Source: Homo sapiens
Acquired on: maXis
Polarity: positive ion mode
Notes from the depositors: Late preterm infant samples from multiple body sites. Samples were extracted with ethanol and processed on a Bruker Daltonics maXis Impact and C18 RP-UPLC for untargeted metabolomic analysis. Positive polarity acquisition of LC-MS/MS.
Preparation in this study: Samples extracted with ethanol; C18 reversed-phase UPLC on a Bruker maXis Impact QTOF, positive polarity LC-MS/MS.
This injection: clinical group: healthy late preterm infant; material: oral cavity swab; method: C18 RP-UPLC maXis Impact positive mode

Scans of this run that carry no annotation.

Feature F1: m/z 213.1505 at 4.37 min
{77.041, 11}
{91.056, 3}
{95.051, 11}
{105.036, 100}
{105.070, 3}
{106.040, 12}
{107.087, 4}
{133.106, 2}
{135.122, 2}
{149.062, 45}
{150.066, 10}

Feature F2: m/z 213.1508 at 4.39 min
{77.042, 7}
{79.053, 2}
{84.961, 2}
{93.072, 3}
{95.051, 10}
{105.036, 100}
{106.040, 9}
{123.119, 2}
{133.102, 4}
{149.039, 2}
{149.063, 44}
{150.066, 5}
{207.058, 2}

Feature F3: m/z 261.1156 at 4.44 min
{105.035, 11}
{119.088, 4}
{197.017, 8}
{198.019, 6}
{215.027, 16}
{216.032, 9}
{261.115, 100}

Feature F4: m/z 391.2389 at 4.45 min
{83.087, 61}
{97.104, 49}
{111.083, 47}
{125.099, 100}
{157.091, 58}
{171.106, 46}
{175.102, 48}
{189.116, 75}
{203.133, 59}
{217.151, 40}
{227.133, 74}
{245.146, 61}
{373.228, 59}
{389.200, 48}

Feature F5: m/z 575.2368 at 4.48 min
{143.110, 1}
{233.083, 2}
{261.115, 34}
{262.117, 5}
{287.065, 1}
{335.190, 3}
{337.001, 1}
{337.053, 2}
{337.112, 100}
{338.115, 21}
{339.116, 4}
{365.143, 19}
{366.147, 4}
{367.185, 2}

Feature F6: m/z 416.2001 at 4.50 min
{89.060, 5}
{99.046, 6}
{105.036, 25}
{123.083, 6}
{135.084, 5}
{145.053, 7}
{147.119, 4}
{149.063, 100}
{150.066, 9}
{153.093, 4}
{163.078, 5}
{261.113, 4}
{296.107, 14}
{414.344, 7}

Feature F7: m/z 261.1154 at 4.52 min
{95.049, 3}
{105.035, 8}
{106.038, 4}
{119.087, 2}
{160.993, 6}
{179.005, 13}
{180.011, 3}
{197.017, 16}
{198.020, 4}
{215.028, 27}
{216.030, 10}
{219.022, 2}
{233.040, 3}
{261.116, 100}

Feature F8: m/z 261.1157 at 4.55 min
{95.053, 3}
{105.036, 16}
{149.020, 3}
{151.033, 2}
{160.995, 9}
{179.006, 11}
{182.999, 2}
{197.017, 20}
{198.019, 8}
{201.010, 3}
{215.028, 35}
{216.031, 11}
{219.020, 6}
{261.116, 100}

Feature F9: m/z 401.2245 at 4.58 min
{83.087, 18}
{97.104, 25}
{105.035, 24}
{107.088, 13}
{111.082, 15}
{125.100, 29}
{149.064, 18}
{157.090, 28}
{175.100, 17}
{197.018, 15}
{215.026, 16}
{227.132, 19}
{343.216, 12}
{401.223, 100}

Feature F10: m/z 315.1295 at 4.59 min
{95.051, 1}
{105.036, 39}
{106.038, 3}
{149.063, 100}
{150.067, 10}
{209.064, 7}
{210.067, 1}

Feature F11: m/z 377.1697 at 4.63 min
{105.036, 22}
{145.074, 8}
{160.995, 9}
{179.006, 23}
{191.063, 9}
{197.017, 39}
{197.088, 21}
{206.093, 11}
{209.073, 11}
{215.027, 61}
{258.108, 100}
{277.081, 8}
{295.092, 45}
{313.103, 26}

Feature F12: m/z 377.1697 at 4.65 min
{105.036, 34}
{145.073, 8}
{160.995, 12}
{179.005, 26}
{191.063, 12}
{197.016, 48}
{197.088, 19}
{206.093, 11}
{209.073, 12}
{215.027, 82}
{258.107, 100}
{277.082, 11}
{295.091, 52}
{313.101, 29}

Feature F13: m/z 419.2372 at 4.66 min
{83.086, 24}
{97.103, 35}
{105.036, 23}
{111.082, 22}
{125.099, 59}
{157.090, 48}
{175.100, 22}
{189.116, 53}
{213.117, 77}
{227.133, 100}
{231.130, 44}
{245.144, 63}
{258.104, 25}
{401.225, 32}

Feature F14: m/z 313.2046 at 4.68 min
{81.070, 3}
{95.087, 3}
{105.035, 38}
{106.038, 2}
{107.088, 3}
{109.103, 4}
{119.088, 3}
{121.104, 3}
{147.119, 4}
{149.063, 100}
{149.135, 3}
{150.066, 5}
{271.157, 8}
{313.204, 61}

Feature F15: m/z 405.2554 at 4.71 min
{79.056, 12}
{83.087, 20}
{97.103, 56}
{107.088, 24}
{125.098, 100}
{143.109, 12}
{153.094, 24}
{171.105, 46}
{189.116, 76}
{217.147, 61}
{227.131, 63}
{245.143, 78}
{369.236, 20}
{387.245, 62}

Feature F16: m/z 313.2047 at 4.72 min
{81.071, 2}
{95.086, 2}
{105.036, 38}
{106.037, 2}
{107.087, 3}
{109.103, 3}
{121.104, 2}
{133.104, 2}
{149.063, 100}
{150.066, 6}
{155.109, 2}
{173.121, 2}
{271.156, 4}
{313.205, 22}

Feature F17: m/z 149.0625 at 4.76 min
{77.040, 37}
{78.042, 4}
{91.056, 3}
{95.050, 35}
{96.055, 3}
{105.037, 100}
{106.040, 7}
{149.063, 25}

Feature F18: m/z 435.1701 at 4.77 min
{105.037, 1}
{131.087, 2}
{133.104, 2}
{175.115, 7}
{235.137, 11}
{236.138, 2}
{313.132, 1}
{317.142, 2}
{347.116, 1}
{377.162, 7}
{378.167, 1}
{433.226, 3}
{433.261, 3}
{435.170, 100}

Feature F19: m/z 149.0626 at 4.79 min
{77.040, 29}
{95.050, 31}
{96.053, 3}
{105.037, 100}
{106.038, 10}
{118.067, 3}
{149.063, 20}

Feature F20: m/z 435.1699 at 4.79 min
{97.103, 5}
{125.098, 14}
{133.104, 4}
{171.104, 8}
{175.115, 14}
{189.116, 15}
{227.133, 20}
{235.137, 22}
{245.144, 23}
{246.147, 4}
{317.142, 5}
{377.163, 14}
{433.261, 6}
{435.170, 100}

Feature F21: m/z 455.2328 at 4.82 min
{107.088, 2}
{125.097, 6}
{171.104, 2}
{189.115, 4}
{211.097, 17}
{212.100, 3}
{227.134, 3}
{245.072, 3}
{245.144, 11}
{246.147, 2}
{267.125, 17}
{268.128, 3}
{453.287, 2}
{455.232, 100}

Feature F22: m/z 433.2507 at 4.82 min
{97.103, 27}
{107.088, 10}
{125.098, 67}
{135.082, 8}
{143.109, 7}
{153.094, 10}
{171.105, 35}
{189.115, 64}
{227.132, 90}
{228.134, 11}
{245.143, 100}
{246.146, 12}
{397.229, 11}
{415.240, 14}

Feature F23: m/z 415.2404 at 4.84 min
{83.087, 20}
{97.103, 62}
{105.035, 12}
{107.087, 22}
{125.098, 100}
{133.103, 12}
{135.082, 12}
{149.063, 23}
{153.094, 15}
{171.106, 26}
{189.116, 32}
{227.133, 29}
{261.113, 21}
{415.240, 20}

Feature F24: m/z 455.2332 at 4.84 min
{105.035, 5}
{125.099, 6}
{149.063, 5}
{189.115, 6}
{211.096, 13}
{245.142, 8}
{267.125, 18}
{268.130, 4}
{334.104, 3}
{452.281, 8}
{453.223, 4}
{453.250, 5}
{453.288, 8}
{455.232, 100}

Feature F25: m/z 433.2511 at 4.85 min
{97.103, 24}
{107.088, 8}
{125.099, 68}
{135.084, 9}
{149.062, 10}
{153.092, 10}
{171.105, 25}
{189.116, 52}
{227.131, 100}
{228.134, 13}
{245.143, 78}
{246.147, 12}
{397.225, 13}
{415.242, 18}

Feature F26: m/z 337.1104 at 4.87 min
{95.087, 9}
{105.034, 9}
{123.084, 5}
{150.988, 8}
{159.120, 5}
{197.017, 5}
{209.030, 5}
{212.982, 5}
{227.063, 6}
{245.077, 6}
{318.248, 8}
{335.190, 22}
{335.225, 14}
{337.110, 100}

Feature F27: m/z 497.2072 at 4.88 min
{133.102, 6}
{175.116, 12}
{235.136, 11}
{259.097, 7}
{261.114, 100}
{262.117, 12}
{317.142, 8}
{377.163, 19}
{378.167, 4}
{437.184, 29}
{438.186, 6}
{495.226, 4}
{495.275, 4}
{497.207, 24}

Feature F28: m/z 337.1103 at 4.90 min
{95.053, 4}
{105.035, 6}
{107.088, 5}
{123.083, 4}
{147.118, 5}
{149.061, 6}
{165.092, 4}
{197.017, 4}
{215.026, 9}
{245.074, 8}
{318.243, 5}
{335.191, 9}
{335.227, 8}
{337.111, 100}

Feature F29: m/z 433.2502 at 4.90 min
{83.087, 7}
{97.103, 22}
{107.087, 8}
{125.098, 58}
{135.083, 5}
{153.094, 6}
{171.105, 22}
{189.115, 45}
{227.131, 100}
{228.135, 13}
{245.142, 53}
{246.146, 6}
{397.229, 13}
{415.240, 16}

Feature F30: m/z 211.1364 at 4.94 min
{77.039, 6}
{81.072, 5}
{83.052, 4}
{91.057, 5}
{95.050, 11}
{95.082, 2}
{96.055, 3}
{105.036, 100}
{105.072, 5}
{106.039, 4}
{119.086, 3}
{129.072, 3}
{149.062, 57}
{150.062, 2}

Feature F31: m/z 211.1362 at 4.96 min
{77.040, 6}
{79.055, 3}
{83.052, 2}
{91.054, 3}
{93.071, 2}
{95.051, 15}
{105.036, 100}
{105.069, 2}
{106.038, 8}
{107.090, 3}
{131.087, 2}
{149.062, 49}
{150.065, 7}

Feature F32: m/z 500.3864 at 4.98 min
{99.082, 5}
{117.071, 4}
{117.092, 12}
{157.104, 5}
{175.120, 7}
{183.105, 4}
{261.114, 100}
{262.118, 15}
{317.146, 4}
{377.161, 8}
{437.185, 8}
{438.180, 4}
{497.210, 11}
{498.210, 4}

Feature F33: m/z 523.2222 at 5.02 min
{117.072, 19}
{143.088, 18}
{201.130, 26}
{283.136, 11}
{343.158, 18}
{403.181, 31}
{448.305, 11}
{463.200, 69}
{464.205, 16}
{520.321, 21}
{521.251, 8}
{521.319, 33}
{521.351, 29}
{523.225, 100}

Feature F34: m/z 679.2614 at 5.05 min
{337.110, 55}
{338.114, 10}
{349.207, 4}
{351.218, 6}
{353.232, 8}
{363.181, 3}
{365.141, 100}
{365.235, 3}
{366.145, 24}
{367.122, 3}
{367.211, 3}
{369.200, 3}
{385.195, 4}
{387.209, 8}

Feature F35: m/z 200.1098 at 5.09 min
{80.048, 2}
{81.035, 3}
{91.059, 2}
{106.067, 17}
{107.074, 14}
{108.045, 19}
{109.054, 100}
{110.057, 5}
{155.088, 2}
{165.073, 2}
{182.098, 2}
{185.085, 8}
{198.096, 2}
{200.110, 28}

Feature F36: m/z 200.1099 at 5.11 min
{80.051, 5}
{81.035, 2}
{91.056, 2}
{106.066, 15}
{107.075, 12}
{108.046, 17}
{108.073, 2}
{109.054, 100}
{110.057, 5}
{165.073, 3}
{167.075, 4}
{185.085, 9}
{198.097, 2}
{200.110, 31}

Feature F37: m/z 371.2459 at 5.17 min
{149.061, 1}
{329.199, 12}
{330.204, 2}
{371.246, 100}

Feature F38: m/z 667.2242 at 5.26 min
{227.145, 15}
{287.167, 7}
{335.190, 8}
{335.220, 7}
{337.108, 100}
{338.113, 20}
{351.191, 4}
{353.103, 76}
{353.196, 5}
{354.108, 17}
{489.218, 5}
{549.235, 16}
{609.260, 32}
{610.263, 11}

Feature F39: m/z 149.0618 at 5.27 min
{77.040, 34}
{78.042, 3}
{95.050, 42}
{96.053, 3}
{105.037, 100}
{106.038, 7}
{149.062, 17}

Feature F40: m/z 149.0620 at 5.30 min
{77.040, 22}
{78.047, 3}
{95.050, 35}
{105.036, 100}
{106.039, 7}
{149.062, 22}

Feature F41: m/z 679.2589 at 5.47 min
{335.221, 3}
{337.108, 46}
{338.112, 9}
{351.169, 3}
{351.217, 9}
{365.140, 100}
{365.193, 3}
{366.142, 22}
{367.145, 3}
{367.184, 5}
{369.187, 3}
{371.216, 3}
{385.194, 6}
{677.379, 3}

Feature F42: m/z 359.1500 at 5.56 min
{91.056, 7}
{95.052, 7}
{105.035, 72}
{106.036, 7}
{109.103, 7}
{111.082, 7}
{133.102, 8}
{135.117, 7}
{149.061, 12}
{163.078, 100}
{164.079, 15}
{233.071, 7}
{357.228, 7}
{359.150, 35}

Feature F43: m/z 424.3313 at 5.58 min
{99.080, 32}
{105.033, 28}
{107.087, 27}
{115.077, 41}
{149.060, 25}
{152.997, 43}
{153.093, 19}
{157.125, 100}
{163.077, 23}
{180.994, 90}
{285.070, 22}
{387.240, 55}
{421.258, 29}
{422.260, 23}

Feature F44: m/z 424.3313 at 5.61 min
{99.082, 41}
{111.083, 42}
{115.075, 52}
{117.094, 31}
{123.081, 43}
{135.079, 29}
{152.996, 74}
{157.122, 73}
{162.978, 29}
{180.990, 86}
{187.146, 31}
{227.064, 31}
{387.241, 100}
{421.268, 55}

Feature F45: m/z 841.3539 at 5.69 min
{221.133, 2}
{279.175, 5}
{339.199, 7}
{340.206, 2}
{399.220, 2}
{601.264, 3}
{661.285, 4}
{662.292, 2}
{721.311, 12}
{722.312, 3}
{781.332, 30}
{782.336, 15}
{783.334, 4}
{841.353, 100}

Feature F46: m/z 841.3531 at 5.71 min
{221.133, 2}
{279.178, 5}
{280.181, 2}
{339.200, 6}
{340.203, 3}
{399.221, 2}
{601.263, 3}
{661.289, 5}
{721.311, 10}
{722.314, 6}
{781.332, 32}
{782.334, 14}
{783.335, 4}
{841.353, 100}

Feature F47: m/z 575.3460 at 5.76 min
{125.097, 52}
{171.103, 42}
{189.114, 68}
{227.130, 92}
{245.140, 35}
{261.112, 77}
{337.107, 100}
{338.112, 21}
{365.140, 25}
{369.231, 31}
{387.241, 54}
{415.234, 23}
{539.325, 19}
{557.339, 19}

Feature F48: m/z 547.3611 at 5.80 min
{125.098, 5}
{149.060, 5}
{171.104, 4}
{227.130, 6}
{233.082, 23}
{234.086, 6}
{261.113, 9}
{335.220, 7}
{337.108, 100}
{337.240, 6}
{338.109, 24}
{489.316, 4}
{545.356, 47}
{547.363, 86}

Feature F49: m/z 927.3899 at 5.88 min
{305.191, 2}
{306.197, 1}
{365.213, 4}
{366.216, 1}
{425.236, 3}
{687.306, 1}
{747.321, 2}
{807.347, 7}
{808.347, 3}
{809.353, 1}
{867.368, 24}
{868.371, 10}
{869.372, 2}
{927.389, 100}

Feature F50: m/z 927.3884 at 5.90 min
{247.150, 1}
{305.193, 2}
{365.213, 4}
{425.236, 2}
{613.299, 2}
{687.303, 2}
{747.326, 3}
{748.324, 2}
{807.346, 8}
{808.346, 3}
{867.368, 24}
{868.370, 12}
{869.368, 3}
{927.388, 100}

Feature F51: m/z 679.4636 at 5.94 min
{335.221, 2}
{337.108, 13}
{338.112, 3}
{349.146, 1}
{363.125, 2}
{365.138, 29}
{365.228, 2}
{366.142, 7}
{367.157, 1}
{367.212, 4}
{369.177, 1}
{677.424, 1}
{677.446, 1}
{679.464, 100}

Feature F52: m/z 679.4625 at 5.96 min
{335.221, 2}
{337.107, 13}
{337.237, 1}
{338.110, 3}
{363.124, 1}
{365.138, 29}
{365.196, 2}
{365.231, 2}
{366.141, 6}
{367.146, 1}
{367.212, 6}
{677.355, 1}
{677.448, 1}
{679.464, 100}

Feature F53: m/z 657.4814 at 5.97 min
{117.092, 100}
{125.096, 17}
{171.104, 16}
{175.134, 38}
{189.112, 20}
{227.128, 60}
{337.108, 23}
{338.107, 17}
{339.113, 26}
{369.196, 13}
{397.225, 21}
{415.236, 22}
{469.245, 36}
{619.234, 21}

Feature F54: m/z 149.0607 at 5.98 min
{77.039, 20}
{78.042, 1}
{95.050, 26}
{96.053, 2}
{105.035, 100}
{106.039, 8}
{149.061, 21}

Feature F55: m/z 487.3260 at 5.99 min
{105.034, 32}
{149.061, 49}
{150.063, 4}
{197.013, 5}
{215.024, 9}
{267.056, 5}
{285.067, 7}
{334.099, 96}
{335.101, 5}
{371.082, 10}
{389.093, 8}
{475.109, 23}
{476.113, 4}
{487.327, 100}

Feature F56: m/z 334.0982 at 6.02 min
{105.034, 34}
{106.038, 3}
{149.061, 100}
{150.064, 10}
{160.992, 1}
{179.003, 2}
{197.014, 5}
{215.024, 7}

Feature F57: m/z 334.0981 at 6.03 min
{105.034, 35}
{106.037, 3}
{149.061, 100}
{150.064, 11}
{160.992, 1}
{179.002, 3}
{197.013, 5}
{215.024, 6}
{285.066, 1}

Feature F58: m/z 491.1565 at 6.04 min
{105.034, 38}
{149.061, 59}
{150.064, 6}
{179.003, 3}
{197.014, 6}
{215.024, 9}
{267.056, 6}
{285.066, 8}
{334.098, 100}
{335.101, 10}
{371.082, 11}
{389.092, 8}
{475.109, 27}
{476.112, 8}

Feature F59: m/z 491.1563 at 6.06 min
{105.034, 40}
{149.061, 62}
{150.064, 6}
{179.003, 4}
{197.013, 7}
{215.024, 11}
{267.056, 6}
{285.066, 9}
{334.099, 100}
{335.101, 11}
{371.082, 12}
{389.093, 9}
{475.109, 29}
{476.112, 8}

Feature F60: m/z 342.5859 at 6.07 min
{95.049, 6}
{105.034, 100}
{106.038, 7}
{149.061, 62}
{150.985, 17}
{163.076, 19}
{168.996, 8}
{194.974, 6}
{195.011, 9}
{212.986, 16}
{230.996, 5}
{239.002, 19}
{265.017, 5}
{283.028, 20}

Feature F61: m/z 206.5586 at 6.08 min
{56.966, 6}
{77.038, 14}
{95.049, 20}
{105.035, 100}
{117.001, 7}
{118.007, 6}
{132.978, 5}
{150.986, 23}
{160.991, 16}
{161.998, 5}
{168.994, 21}
{179.003, 38}
{197.013, 66}

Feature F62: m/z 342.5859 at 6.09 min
{95.049, 4}
{105.034, 100}
{106.038, 7}
{149.061, 47}
{150.063, 4}
{150.985, 12}
{163.077, 37}
{168.995, 4}
{195.012, 5}
{212.986, 8}
{215.024, 3}
{239.001, 9}
{265.016, 3}
{283.029, 12}

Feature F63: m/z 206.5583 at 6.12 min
{77.039, 9}
{95.049, 31}
{105.035, 100}
{106.042, 7}
{150.985, 20}
{160.993, 17}
{161.995, 6}
{168.996, 13}
{179.003, 33}
{197.014, 75}
{200.987, 6}

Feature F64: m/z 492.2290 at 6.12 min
{105.034, 45}
{149.061, 66}
{150.064, 6}
{184.074, 8}
{197.013, 7}
{215.024, 10}
{267.055, 6}
{285.067, 8}
{334.099, 100}
{335.101, 13}
{371.083, 11}
{389.094, 11}
{475.110, 28}
{476.113, 7}

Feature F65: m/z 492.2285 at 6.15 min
{105.034, 44}
{149.061, 68}
{150.063, 6}
{184.074, 5}
{197.013, 9}
{215.025, 12}
{267.053, 8}
{285.065, 7}
{334.098, 100}
{335.102, 12}
{371.081, 13}
{389.091, 11}
{475.108, 24}
{476.113, 7}

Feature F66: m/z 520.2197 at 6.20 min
{86.097, 2}
{99.043, 2}
{104.107, 1}
{105.034, 8}
{125.000, 4}
{149.060, 63}
{150.063, 8}
{151.068, 1}
{184.074, 100}
{185.078, 5}
{193.086, 5}
{333.099, 1}
{337.130, 3}
{517.312, 2}

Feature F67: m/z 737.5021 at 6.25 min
{337.108, 1}
{389.202, 1}
{421.234, 1}
{423.210, 1}
{423.271, 1}
{734.323, 1}
{735.339, 1}
{735.398, 1}
{735.461, 1}
{737.504, 100}

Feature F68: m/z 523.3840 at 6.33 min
{104.107, 25}
{115.076, 10}
{157.084, 15}
{157.123, 25}
{163.075, 12}
{184.074, 100}
{185.078, 10}
{261.112, 28}
{305.102, 32}
{403.177, 10}
{409.125, 19}
{520.339, 14}
{521.310, 11}
{521.341, 12}

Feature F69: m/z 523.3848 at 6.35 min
{99.080, 26}
{115.075, 39}
{149.060, 29}
{157.084, 29}
{157.123, 87}
{163.075, 20}
{181.027, 36}
{184.074, 100}
{261.111, 37}
{305.101, 58}
{403.174, 20}
{409.126, 43}
{520.334, 22}
{521.315, 23}

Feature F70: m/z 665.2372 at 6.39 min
{149.062, 1}
{337.105, 70}
{338.109, 15}
{339.111, 2}
{351.121, 100}
{352.125, 18}
{353.129, 3}
{367.177, 1}
{371.214, 3}
{663.428, 3}

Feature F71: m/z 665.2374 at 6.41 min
{133.088, 2}
{227.127, 2}
{337.105, 85}
{338.109, 16}
{351.121, 100}
{351.212, 2}
{352.125, 23}
{353.129, 3}
{365.164, 2}
{367.178, 2}
{371.209, 4}
{663.290, 2}
{663.341, 2}
{663.429, 19}

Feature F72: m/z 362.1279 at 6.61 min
{77.040, 1}
{95.048, 2}
{105.033, 100}
{106.037, 8}
{160.991, 3}
{163.076, 68}
{164.079, 8}
{179.002, 5}
{197.013, 10}
{215.024, 13}
{237.046, 1}
{359.080, 1}

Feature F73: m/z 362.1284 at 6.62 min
{77.040, 2}
{95.049, 3}
{105.034, 100}
{106.037, 9}
{160.989, 2}
{163.076, 71}
{164.078, 7}
{179.001, 3}
{197.013, 9}
{215.023, 16}
{233.031, 1}
{359.082, 1}

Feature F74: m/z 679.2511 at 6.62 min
{335.221, 2}
{337.105, 100}
{338.108, 20}
{339.111, 3}
{365.136, 59}
{366.139, 13}
{367.143, 2}
{676.401, 2}

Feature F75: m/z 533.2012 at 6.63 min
{105.033, 99}
{106.037, 7}
{163.075, 81}
{164.079, 11}
{197.012, 6}
{215.024, 9}
{362.128, 82}
{363.132, 5}
{399.109, 10}
{503.137, 100}
{504.140, 31}
{505.139, 6}
{521.146, 12}
{531.362, 15}

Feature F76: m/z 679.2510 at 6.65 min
{335.219, 1}
{337.105, 100}
{338.108, 19}
{339.111, 3}
{365.136, 72}
{366.140, 17}
{367.142, 2}
{676.402, 5}
{676.905, 4}
{677.400, 2}

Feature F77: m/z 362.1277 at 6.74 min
{77.039, 1}
{95.049, 2}
{105.033, 100}
{106.037, 8}
{160.991, 2}
{163.075, 91}
{164.079, 11}
{165.081, 1}
{179.002, 6}
{197.012, 8}
{215.023, 13}
{216.025, 1}
{243.100, 1}
{341.068, 1}

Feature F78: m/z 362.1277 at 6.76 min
{77.039, 1}
{95.049, 2}
{105.033, 100}
{106.037, 8}
{160.991, 2}
{163.076, 86}
{164.079, 11}
{165.082, 1}
{179.002, 5}
{197.012, 9}
{215.023, 13}
{243.099, 2}
{255.054, 1}
{319.049, 1}

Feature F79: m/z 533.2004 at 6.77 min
{105.033, 89}
{163.076, 100}
{164.079, 12}
{215.023, 14}
{301.109, 30}
{362.128, 77}
{363.131, 8}
{381.101, 14}
{399.112, 47}
{400.114, 12}
{503.137, 75}
{504.141, 25}
{521.147, 29}
{522.151, 9}

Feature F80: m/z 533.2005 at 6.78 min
{105.033, 85}
{149.060, 10}
{163.075, 100}
{164.079, 11}
{215.023, 13}
{301.109, 29}
{362.128, 72}
{363.131, 9}
{381.101, 14}
{399.111, 50}
{400.114, 12}
{503.137, 82}
{504.141, 25}
{521.148, 25}

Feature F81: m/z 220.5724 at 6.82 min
{77.038, 13}
{95.049, 18}
{105.033, 100}
{106.037, 4}
{150.984, 36}
{151.987, 4}
{160.992, 9}
{163.075, 5}
{168.995, 15}
{179.000, 24}
{197.012, 46}
{198.018, 4}
{212.984, 8}
{215.023, 59}

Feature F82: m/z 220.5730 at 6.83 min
{77.039, 8}
{95.049, 14}
{105.034, 100}
{106.037, 6}
{148.989, 5}
{150.984, 39}
{151.987, 5}
{160.991, 10}
{163.074, 4}
{168.994, 17}
{179.002, 32}
{197.011, 44}
{198.016, 6}
{215.022, 60}

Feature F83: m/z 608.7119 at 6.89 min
{89.059, 65}
{121.064, 36}
{124.081, 24}
{133.086, 100}
{144.077, 30}
{166.091, 20}
{177.112, 51}
{247.205, 48}
{291.230, 24}
{407.203, 32}
{451.229, 36}
{495.251, 21}
{605.421, 76}
{606.426, 40}

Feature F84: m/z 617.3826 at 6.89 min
{89.059, 65}
{102.067, 30}
{121.064, 42}
{124.081, 23}
{133.086, 100}
{177.112, 44}
{247.205, 44}
{291.232, 27}
{321.240, 34}
{407.201, 23}
{451.229, 26}
{477.987, 27}
{540.005, 76}
{558.014, 26}

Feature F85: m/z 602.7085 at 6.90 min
{87.043, 16}
{89.059, 70}
{102.067, 26}
{121.064, 58}
{124.080, 28}
{133.086, 100}
{165.091, 19}
{177.112, 53}
{247.205, 44}
{291.231, 27}
{365.136, 34}
{407.203, 25}
{451.230, 25}
{495.256, 19}

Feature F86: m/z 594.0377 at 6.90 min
{89.060, 69}
{102.068, 18}
{121.065, 52}
{124.080, 26}
{133.085, 100}
{144.077, 27}
{165.090, 21}
{166.090, 19}
{177.112, 51}
{247.205, 45}
{291.231, 22}
{407.204, 27}
{451.228, 28}
{495.256, 18}

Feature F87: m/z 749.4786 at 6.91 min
{89.061, 63}
{102.069, 16}
{121.067, 22}
{124.083, 21}
{133.088, 100}
{144.080, 21}
{165.094, 18}
{166.093, 17}
{177.115, 53}
{247.209, 56}
{291.237, 46}
{746.451, 39}
{746.960, 32}
{747.461, 20}

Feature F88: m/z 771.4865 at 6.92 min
{89.061, 10}
{121.066, 4}
{124.083, 4}
{133.088, 22}
{144.080, 4}
{165.094, 3}
{166.094, 4}
{177.115, 12}
{247.210, 12}
{291.237, 9}
{768.466, 8}
{768.970, 9}
{769.482, 5}
{771.475, 100}

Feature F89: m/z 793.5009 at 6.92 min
{89.061, 51}
{121.067, 18}
{124.083, 16}
{133.088, 100}
{144.080, 24}
{165.094, 17}
{166.094, 20}
{177.115, 53}
{221.142, 18}
{247.210, 49}
{291.236, 53}
{790.479, 48}
{790.986, 49}
{791.498, 27}

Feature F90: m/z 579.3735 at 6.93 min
{89.061, 71}
{102.069, 26}
{121.067, 48}
{124.082, 17}
{133.088, 100}
{144.079, 20}
{147.082, 19}
{165.094, 20}
{177.115, 44}
{247.209, 61}
{291.236, 27}
{407.211, 29}
{451.237, 25}
{495.263, 23}

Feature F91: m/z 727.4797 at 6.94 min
{89.063, 54}
{121.069, 27}
{124.085, 22}
{133.090, 100}
{144.082, 17}
{155.105, 17}
{165.097, 16}
{166.097, 17}
{177.118, 46}
{247.214, 55}
{291.242, 43}
{724.451, 47}
{724.955, 36}
{725.460, 23}
